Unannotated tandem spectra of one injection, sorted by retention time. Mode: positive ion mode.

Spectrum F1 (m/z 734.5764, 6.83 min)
strong (>30%): 184.0729
medium (5-30%): 85.0971 144.8734 184.1021 185.0759 192.1168 262.0743 278.8928 345.2014 351.2180

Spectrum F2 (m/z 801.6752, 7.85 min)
strong (>30%): 184.0726 661.6229
medium (5-30%): 53.0611 124.9979 210.0748 380.0202 465.2610 522.7530 662.6182 663.6129

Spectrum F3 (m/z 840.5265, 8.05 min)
strong (>30%): 184.0712 185.0739 204.0893 577.5310 837.6739
medium (5-30%): 135.0007 578.5173 780.6030 781.6265 784.5911

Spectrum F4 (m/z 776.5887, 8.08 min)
strong (>30%): 184.0722
medium (5-30%): 95.0843 146.9781 186.0752 444.8275 537.1398 591.5366 597.4924 774.5486 774.6470

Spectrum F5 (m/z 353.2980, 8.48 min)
strong (>30%): 184.0729
medium (5-30%): 97.0876 104.0015 111.0631 124.9965 169.1156 176.0619 256.2615 264.2689 265.2710

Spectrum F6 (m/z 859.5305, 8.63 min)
strong (>30%): 184.0718 283.0158
medium (5-30%): 194.1141 265.1275 313.2903 341.3023 579.5244 580.5331 601.5226 603.5400

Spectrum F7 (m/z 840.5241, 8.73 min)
strong (>30%): 184.0718
medium (5-30%): 146.9819 186.0759 264.2673 297.0940 577.5172 578.5215 644.6254 782.5635 783.5762

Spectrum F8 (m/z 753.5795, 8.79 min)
strong (>30%): 146.9790 184.0724
medium (5-30%): 339.2931 361.2731 467.3430 573.4894 694.5181 695.5159 698.4866 753.5905

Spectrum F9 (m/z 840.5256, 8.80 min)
strong (>30%): 184.0723
medium (5-30%): 279.0866 577.5106 578.5234 579.5349 599.5096 779.6159 782.5666 783.5672 824.6854

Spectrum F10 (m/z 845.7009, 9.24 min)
strong (>30%): 184.0725
medium (5-30%): 146.9804 185.0744 659.5923 661.6079 662.6099 702.6096 782.5638 843.6148 845.7032

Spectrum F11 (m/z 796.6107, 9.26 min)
strong (>30%): 184.0726
medium (5-30%): 146.9808 185.0757 264.2704 606.5529 607.3756 652.5421 653.5408 737.4659 794.6125

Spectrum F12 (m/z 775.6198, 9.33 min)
strong (>30%): 184.0727
medium (5-30%): 124.9980 183.9588 185.0735 264.2681 295.3083 600.4982 605.5456 631.5659 775.6136

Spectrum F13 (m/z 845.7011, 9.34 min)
strong (>30%): 184.0718
medium (5-30%): 135.1163 146.9782 182.7959 185.0767 264.2630 310.3118 661.6118 662.6220 843.6682

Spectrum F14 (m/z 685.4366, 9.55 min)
strong (>30%): 685.4336
medium (5-30%): 120.9617 121.0995 184.0668 256.1487 264.2644 463.3513 469.3914 594.0178 608.3978

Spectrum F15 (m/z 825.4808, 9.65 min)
strong (>30%): 184.0727 305.9805
medium (5-30%): 166.0948 185.0791 306.9825 648.6229 649.6241 725.5648 764.4911 825.4845

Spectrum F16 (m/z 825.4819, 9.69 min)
strong (>30%): 184.0715 305.9800
medium (5-30%): 165.1199 166.0981 185.0750 206.0533 264.2658 572.4056 639.4983 825.4788

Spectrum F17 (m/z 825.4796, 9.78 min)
strong (>30%): 184.0721 305.9811 306.9843
medium (5-30%): 264.2656 307.9800 477.3155 630.6312 727.5508 823.4777 825.4769

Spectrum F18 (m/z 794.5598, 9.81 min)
strong (>30%): 184.0725 607.5601 653.5449 725.5557
medium (5-30%): 267.2677 605.5473 651.5300 652.5339 655.5720 666.4822

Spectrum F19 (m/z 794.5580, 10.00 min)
strong (>30%): 184.0719 606.5591
medium (5-30%): 146.9813 208.0424 542.4857 607.5552 651.5305 652.5300 653.5521 725.5536

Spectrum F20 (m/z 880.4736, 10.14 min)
strong (>30%): 305.9786 306.9822 880.4731
medium (5-30%): 87.1040 104.1049 184.0692 283.0178 283.9943 307.0435 325.0901

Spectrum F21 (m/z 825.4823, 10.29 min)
strong (>30%): 184.0723 305.9799 618.6270
medium (5-30%): 146.9775 306.9785 334.3306 630.6208 642.5193 725.5580 825.4748

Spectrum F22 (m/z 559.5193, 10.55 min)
strong (>30%): 559.5226
medium (5-30%): 192.0319 215.0195 390.0534 402.0636 506.2030 515.3456 516.3329 556.5878 557.5180

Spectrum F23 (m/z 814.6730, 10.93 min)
strong (>30%): 184.0732 264.2661 812.5128
medium (5-30%): 123.1116 207.9940 369.1543 617.6111 634.6144 635.6091 812.6904

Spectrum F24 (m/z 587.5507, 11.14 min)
strong (>30%): 587.5524
medium (5-30%): 111.0929 150.0934 191.0282 360.2516 389.2577 500.0021 519.0535 544.3909 585.4369

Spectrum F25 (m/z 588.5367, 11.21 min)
strong (>30%): 588.5405
medium (5-30%): 124.9936 168.9167 177.0738 206.9034 242.8491 308.3412 310.3060 400.1800 450.4683

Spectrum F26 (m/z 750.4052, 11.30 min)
strong (>30%): 209.0784 253.0711 709.3791 710.3845 711.3785
medium (5-30%): 77.0517 184.0684 362.2749 606.5472 706.6363

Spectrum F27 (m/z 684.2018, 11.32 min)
strong (>30%): 225.0401 239.0924 341.0205 355.0674 359.0279 429.0900
medium (5-30%): 285.0071 299.0614 360.0234 361.0240

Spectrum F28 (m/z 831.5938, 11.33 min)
strong (>30%): 146.9784 149.0429 299.0610 355.0721 356.0624 645.4783 769.4670 828.5505 829.5430 831.5898

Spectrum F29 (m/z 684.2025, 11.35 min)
strong (>30%): 221.0829 225.0410 239.0934 299.0620 341.0144 355.0688 356.0724 359.0293 360.0286 429.0891

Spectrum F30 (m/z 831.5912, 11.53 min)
strong (>30%): 831.5920
medium (5-30%): 146.9768 184.0726 239.0942 267.0839 646.4976 762.5004 769.4844 773.5105 829.5648

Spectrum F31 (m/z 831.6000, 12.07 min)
strong (>30%): 831.5918
medium (5-30%): 184.0755 267.0883 285.1006 627.5342 645.4853 647.4821 649.5214 762.4961 771.5032

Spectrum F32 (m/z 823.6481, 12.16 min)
strong (>30%): 146.9836 184.0709 261.0763 289.0708 307.0855 381.1532 646.6163 760.6200 820.5086 823.6448

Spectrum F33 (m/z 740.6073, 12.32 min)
strong (>30%): 164.0067 239.0532 240.0583 257.0645 597.4830
medium (5-30%): 221.0423 369.1935 601.5193 603.5279 738.5068

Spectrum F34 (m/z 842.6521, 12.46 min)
strong (>30%): 235.0948 279.0874 297.0978 298.0933 299.0914 733.4787 788.5077 840.6242 842.6525
medium (5-30%): 344.1019

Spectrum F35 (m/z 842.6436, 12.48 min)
strong (>30%): 279.0839 297.0941 842.6469
medium (5-30%): 233.1818 235.0924 239.0526 299.0936 409.2243 733.4741 785.5764

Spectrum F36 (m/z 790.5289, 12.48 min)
strong (>30%): 184.0708
medium (5-30%): 164.0045 542.4901 605.5510 619.5266 625.5208 649.5211 747.4940 788.5319 790.5339

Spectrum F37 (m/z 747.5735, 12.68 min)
strong (>30%): 747.5765
medium (5-30%): 184.0723 241.0694 246.9239 603.5344 605.5469 606.5488 635.4576 745.5565 745.6062

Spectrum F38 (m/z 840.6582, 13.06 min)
strong (>30%): 279.0869 297.0963
medium (5-30%): 250.1872 261.0734 280.0895 298.1008 409.2209 410.2302 617.5056 782.5803

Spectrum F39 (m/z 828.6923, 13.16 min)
strong (>30%): 184.0723 760.4733
medium (5-30%): 146.9817 264.2685 630.6180 631.6224 648.6240 649.5154 649.6428 771.4995

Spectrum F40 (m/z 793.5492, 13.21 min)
strong (>30%): 146.9798 184.0728 605.5526 606.5557 607.5593 666.4846 667.4771 725.5586 726.5601
medium (5-30%): 791.5443

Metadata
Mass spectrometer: maXis
Sample: run type: blank
Study: 3D WinCF Tubes
